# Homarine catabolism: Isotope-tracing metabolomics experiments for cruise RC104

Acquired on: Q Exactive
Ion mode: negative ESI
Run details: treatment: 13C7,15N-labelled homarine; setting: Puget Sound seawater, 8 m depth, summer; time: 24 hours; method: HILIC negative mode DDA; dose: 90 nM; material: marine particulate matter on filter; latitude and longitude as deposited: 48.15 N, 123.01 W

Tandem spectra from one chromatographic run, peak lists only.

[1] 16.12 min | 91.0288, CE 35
m/z: 50.0024; relInt: 20
m/z: 69.9642; relInt: 4
m/z: 74.9895; relInt: 55
m/z: 91.0289; relInt: 100

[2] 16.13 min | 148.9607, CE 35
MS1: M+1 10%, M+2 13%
m/z: 74.9926; relInt: 56
m/z: 75.9933; relInt: 1
m/z: 148.9609; relInt: 100

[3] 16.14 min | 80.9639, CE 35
m/z: 64.0181; relInt: 3
m/z: 65.0133; relInt: 12
m/z: 73.0508; relInt: 1
m/z: 76.0047; relInt: 1
m/z: 78.9578; relInt: 1
m/z: 79.0069; relInt: 1
m/z: 80.9639; relInt: 100

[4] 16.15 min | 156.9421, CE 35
m/z: 65.0132; relInt: 5
m/z: 74.9925; relInt: 14
m/z: 79.9799; relInt: 4
m/z: 90.9701; relInt: 100
m/z: 92.0493; relInt: 7
m/z: 93.0526; relInt: 35
m/z: 115.0290; relInt: 3
m/z: 130.0399; relInt: 11
m/z: 133.9841; relInt: 5
m/z: 156.9425; relInt: 5

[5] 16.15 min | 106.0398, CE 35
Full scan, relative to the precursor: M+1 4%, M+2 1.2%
m/z: 64.0180; relInt: 11
m/z: 65.0133; relInt: 14
m/z: 106.0398; relInt: 100

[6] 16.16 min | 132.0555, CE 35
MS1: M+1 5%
m/z: 64.0180; relInt: 7
m/z: 65.0132; relInt: 16
m/z: 67.0289; relInt: 64
m/z: 74.9925; relInt: 23
m/z: 77.0133; relInt: 5
m/z: 81.0445; relInt: 18
m/z: 91.0289; relInt: 100
m/z: 92.9999; relInt: 7
m/z: 105.0445; relInt: 29
m/z: 132.0556; relInt: 77

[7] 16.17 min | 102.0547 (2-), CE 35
m/z: 63.6285; relInt: 10
m/z: 68.4146; relInt: 9
m/z: 73.0283; relInt: 62
m/z: 75.5987; relInt: 9
m/z: 82.5627; relInt: 10
m/z: 87.0486; relInt: 10
m/z: 98.0777; relInt: 10
m/z: 102.0547; relInt: 100
m/z: 138.7061; relInt: 10
m/z: 139.4727; relInt: 10

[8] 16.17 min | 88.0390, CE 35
m/z: 59.0349; relInt: 11
m/z: 69.9755; relInt: 14
m/z: 88.0391; relInt: 100

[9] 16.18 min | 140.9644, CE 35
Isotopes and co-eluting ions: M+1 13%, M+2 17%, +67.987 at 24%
m/z: 63.9613; relInt: 5
m/z: 74.9926; relInt: 100

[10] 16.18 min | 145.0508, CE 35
m/z: 64.0180; relInt: 5
m/z: 65.0133; relInt: 5
m/z: 73.9949; relInt: 4
m/z: 77.0133; relInt: 10
m/z: 91.0291; relInt: 4
m/z: 100.9248; relInt: 17
m/z: 118.0399; relInt: 100
m/z: 145.0508; relInt: 38

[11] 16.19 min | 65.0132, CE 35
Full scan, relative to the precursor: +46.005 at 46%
m/z: 64.0054; relInt: 2
m/z: 64.9690; relInt: 1
m/z: 65.0133; relInt: 100

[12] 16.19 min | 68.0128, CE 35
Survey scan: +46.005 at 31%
m/z: 50.0024; relInt: 36
m/z: 65.9973; relInt: 4
m/z: 68.0129; relInt: 100
